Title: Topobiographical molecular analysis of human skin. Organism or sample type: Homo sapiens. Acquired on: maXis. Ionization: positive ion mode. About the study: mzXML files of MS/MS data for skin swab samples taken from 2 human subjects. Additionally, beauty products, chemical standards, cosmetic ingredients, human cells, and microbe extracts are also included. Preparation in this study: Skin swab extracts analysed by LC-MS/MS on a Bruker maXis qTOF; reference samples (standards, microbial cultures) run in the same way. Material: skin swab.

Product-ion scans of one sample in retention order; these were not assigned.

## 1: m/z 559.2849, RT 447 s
102.066 [8.65], 111.079 [8.01], 121.102 [9.61], 142.940 [20.19], 146.100 [7.37], 199.121 [7.69], 237.066 [8.01], 269.129 [8.65], 279.246 [12.18], 439.334 [8.97], 455.339 [10.89], 480.422 [10.89], 556.558 [8.01], 559.290 [100.00].

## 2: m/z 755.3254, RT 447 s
117.099 [6.09], 121.104 [6.30], 129.063 [4.78], 149.134 [6.52], 163.073 [8.48], 365.135 [100.00], 366.137 [25.66], 367.142 [14.34], 378.259 [5.22], 389.264 [5.22], 391.224 [5.00], 407.204 [5.22], 411.371 [6.30], 474.310 [6.09].

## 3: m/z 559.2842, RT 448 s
142.939 [7.20], 155.099 [3.33], 177.123 [2.79], 227.123 [2.79], 245.224 [3.22], 263.234 [3.87], 271.218 [3.11], 283.171 [4.19], 309.276 [9.02], 439.344 [3.44], 455.331 [8.70], 479.393 [5.69], 556.397 [3.33], 559.286 [100.00].

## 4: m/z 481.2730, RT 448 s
103.055 [5.71], 107.089 [5.48], 133.081 [5.94], 141.109 [5.94], 177.114 [5.48], 233.240 [5.48], 416.265 [5.48], 425.322 [5.71], 442.292 [6.16], 446.443 [5.71], 447.357 [7.08], 466.388 [5.71], 479.324 [6.62], 481.276 [100.00].

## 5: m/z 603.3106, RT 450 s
142.937 [11.13], 239.084 [11.30], 261.108 [5.40], 273.195 [4.55], 328.189 [4.89], 365.139 [14.67], 366.139 [4.89], 411.313 [5.06], 435.303 [4.72], 483.363 [8.09], 524.425 [5.40], 556.900 [4.72], 601.466 [6.74], 603.314 [100.00].

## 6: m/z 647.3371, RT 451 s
142.939 [2.79], 239.083 [3.49], 283.112 [2.13], 337.105 [8.63], 347.252 [2.42], 391.280 [2.17], 483.365 [1.95], 527.390 [14.14], 528.397 [4.44], 529.397 [2.35], 567.385 [1.98], 629.448 [2.06], 645.429 [2.97], 647.341 [100.00].

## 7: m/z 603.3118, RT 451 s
142.939 [4.03], 239.090 [2.26], 261.107 [4.57], 309.275 [3.55], 327.201 [4.84], 347.244 [2.53], 365.134 [6.02], 483.364 [2.96], 523.349 [3.44], 523.417 [8.60], 524.429 [4.09], 584.499 [2.74], 601.396 [3.23], 603.314 [100.00].

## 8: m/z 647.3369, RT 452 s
142.937 [5.86], 239.084 [5.15], 243.115 [3.52], 265.102 [3.16], 337.104 [8.76], 338.109 [3.46], 367.276 [2.55], 483.370 [2.55], 527.390 [22.77], 528.396 [8.30], 529.400 [3.26], 543.385 [4.07], 567.378 [2.60], 647.340 [100.00].

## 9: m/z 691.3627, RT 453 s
142.937 [4.41], 195.057 [3.42], 347.256 [8.81], 365.133 [48.56], 366.138 [15.11], 527.383 [3.78], 571.416 [29.39], 572.420 [13.22], 573.422 [5.49], 589.422 [3.42], 590.428 [8.54], 591.430 [3.69], 603.313 [3.60], 691.367 [100.00].

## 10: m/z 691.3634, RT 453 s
239.084 [3.91], 287.137 [3.51], 347.257 [3.31], 365.134 [33.37], 366.137 [11.60], 367.142 [3.31], 571.419 [31.69], 572.422 [14.10], 573.428 [4.52], 587.409 [3.31], 589.425 [5.73], 590.425 [4.79], 611.475 [4.05], 691.366 [100.00].

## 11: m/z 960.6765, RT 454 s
119.083 [5.80], 149.061 [3.92], 151.147 [4.23], 183.103 [3.92], 209.079 [4.86], 309.277 [85.74], 310.287 [13.01], 311.281 [8.31], 441.192 [3.92], 640.352 [4.23], 943.665 [6.43], 944.667 [6.59], 945.656 [4.23], 960.679 [100.00].

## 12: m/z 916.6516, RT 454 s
105.030 [6.78], 133.085 [5.88], 177.090 [6.28], 247.930 [5.88], 309.278 [88.43], 310.279 [18.04], 321.928 [11.17], 339.941 [6.08], 453.946 [6.98], 565.969 [6.28], 677.983 [11.66], 789.993 [16.25], 900.640 [5.88], 916.655 [100.00].

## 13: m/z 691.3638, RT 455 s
195.056 [4.49], 239.089 [5.29], 347.251 [4.49], 348.258 [3.79], 365.133 [32.69], 366.139 [6.78], 571.415 [25.73], 572.421 [11.17], 587.407 [4.09], 589.420 [5.88], 590.421 [4.59], 591.444 [4.59], 689.460 [8.37], 691.368 [100.00].

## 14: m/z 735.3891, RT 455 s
239.080 [6.00], 287.146 [3.85], 309.121 [6.10], 325.274 [4.07], 337.103 [3.96], 347.250 [7.50], 365.131 [4.28], 615.444 [34.06], 616.445 [8.67], 617.450 [4.61], 633.452 [5.78], 634.460 [9.42], 635.448 [5.35], 735.394 [100.00].

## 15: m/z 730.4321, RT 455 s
131.087 [3.05], 251.045 [3.70], 337.102 [7.19], 365.140 [3.27], 392.203 [3.70], 571.402 [4.68], 615.436 [7.19], 633.454 [100.00], 634.456 [32.03], 635.458 [11.55], 649.423 [4.36], 650.433 [4.46], 727.453 [4.25], 727.624 [3.16].

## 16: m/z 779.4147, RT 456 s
125.092 [9.31], 193.116 [8.87], 239.082 [9.09], 304.914 [7.10], 316.131 [8.42], 365.138 [8.65], 659.467 [46.34], 660.469 [19.29], 677.490 [7.54], 678.483 [13.31], 679.489 [14.64], 688.450 [7.98], 699.527 [8.20], 779.418 [100.00].

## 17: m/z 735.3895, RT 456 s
142.937 [5.68], 177.085 [7.43], 239.085 [5.48], 272.099 [5.28], 615.444 [26.22], 616.442 [15.06], 617.450 [13.50], 633.454 [7.43], 634.450 [6.26], 635.465 [6.07], 636.455 [7.04], 655.497 [7.83], 733.465 [5.09], 735.391 [100.00].

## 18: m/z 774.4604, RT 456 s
111.043 [4.74], 129.059 [4.93], 133.104 [4.74], 135.064 [4.55], 193.088 [5.69], 297.187 [4.74], 371.226 [5.12], 659.470 [5.31], 677.480 [100.00], 678.484 [55.81], 679.490 [14.42], 693.477 [5.31], 695.463 [5.12], 771.493 [6.64].

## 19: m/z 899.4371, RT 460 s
105.099 [24.87], 111.112 [7.70], 123.119 [5.73], 177.202 [100.00], 178.206 [15.92], 183.217 [5.10], 377.433 [59.52], 378.437 [11.25], 577.666 [39.87], 578.666 [14.72], 579.675 [4.18], 705.792 [5.92], 777.898 [8.37], 778.903 [6.25].

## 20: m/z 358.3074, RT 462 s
102.115 [4.12], 103.118 [3.05], 105.100 [30.96], 105.134 [10.97], 106.099 [3.35], 125.136 [3.20], 163.177 [100.00], 164.183 [6.71], 165.185 [3.81], 241.280 [3.96].

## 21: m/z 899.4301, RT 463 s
105.066 [40.38], 111.078 [9.86], 177.146 [100.00], 178.152 [7.51], 201.178 [8.22], 306.237 [8.45], 377.313 [86.13], 378.313 [11.74], 379.319 [7.75], 577.482 [41.09], 578.483 [10.57], 579.491 [7.75], 705.560 [8.45], 777.647 [19.71].

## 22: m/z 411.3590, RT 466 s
107.047 [1.87], 107.083 [2.42], 135.118 [3.74], 142.075 [2.47], 157.101 [1.92], 159.114 [2.22], 177.092 [2.83], 203.177 [1.87], 309.251 [1.87], 366.404 [1.92], 393.349 [2.73], 396.376 [1.92], 396.416 [7.32], 411.360 [100.00].

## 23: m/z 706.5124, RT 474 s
119.089 [4.17], 123.039 [4.17], 144.107 [4.65], 365.135 [92.95], 366.138 [26.96], 476.808 [4.65], 544.319 [4.33], 685.520 [4.65], 687.491 [4.81], 702.564 [7.39], 703.557 [4.65], 704.461 [4.98], 704.578 [6.58], 706.517 [100.00].

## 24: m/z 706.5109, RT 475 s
129.059 [4.39], 159.077 [6.80], 181.094 [3.82], 205.088 [3.68], 365.039 [3.68], 365.136 [100.00], 366.135 [20.12], 367.138 [3.97], 411.370 [3.68], 542.440 [4.68], 543.436 [3.97], 703.555 [4.68], 704.433 [4.25], 706.513 [21.11].

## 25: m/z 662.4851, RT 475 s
171.119 [3.81], 201.107 [5.71], 309.277 [5.55], 397.351 [3.96], 447.349 [5.23], 541.403 [5.07], 641.514 [4.12], 642.506 [6.50], 657.986 [3.96], 658.528 [8.56], 659.540 [12.68], 660.441 [4.76], 660.540 [6.66], 662.486 [100.00].

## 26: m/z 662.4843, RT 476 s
185.121 [14.00], 227.200 [12.50], 228.198 [12.50], 278.127 [14.00], 291.216 [12.00], 297.259 [12.50], 301.141 [12.00], 335.177 [12.50], 365.233 [13.50], 377.226 [14.00], 460.748 [12.50], 547.361 [12.50], 660.523 [15.50], 662.482 [100.00].

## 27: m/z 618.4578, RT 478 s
99.084 [8.93], 111.110 [10.04], 129.088 [9.30], 185.094 [8.55], 201.104 [14.13], 291.195 [18.96], 295.154 [8.93], 295.193 [13.39], 307.188 [11.90], 365.136 [13.02], 393.354 [11.90], 599.528 [9.67], 601.367 [8.93], 618.462 [100.00].

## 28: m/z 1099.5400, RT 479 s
105.033 [13.84], 111.042 [9.56], 177.090 [100.00], 178.093 [13.55], 201.110 [19.40], 255.157 [6.99], 377.193 [50.20], 378.196 [8.56], 379.203 [6.99], 577.301 [41.09], 578.301 [11.84], 777.399 [22.25], 778.406 [18.12], 905.455 [11.13].

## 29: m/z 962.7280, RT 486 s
143.088 [9.45], 148.060 [7.09], 173.149 [24.94], 175.095 [6.82], 175.135 [6.82], 177.087 [6.30], 193.121 [8.66], 265.110 [6.82], 289.237 [7.61], 617.336 [7.61], 623.346 [6.56], 791.877 [6.30], 959.640 [9.19], 962.736 [100.00].

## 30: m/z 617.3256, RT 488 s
177.091 [10.94], 191.093 [8.44], 195.061 [14.06], 221.070 [12.82], 227.138 [8.75], 343.170 [8.44], 411.339 [11.25], 497.387 [13.12], 498.379 [11.25], 513.372 [12.50], 537.451 [10.00], 601.318 [11.56], 615.397 [11.88], 617.325 [100.00].
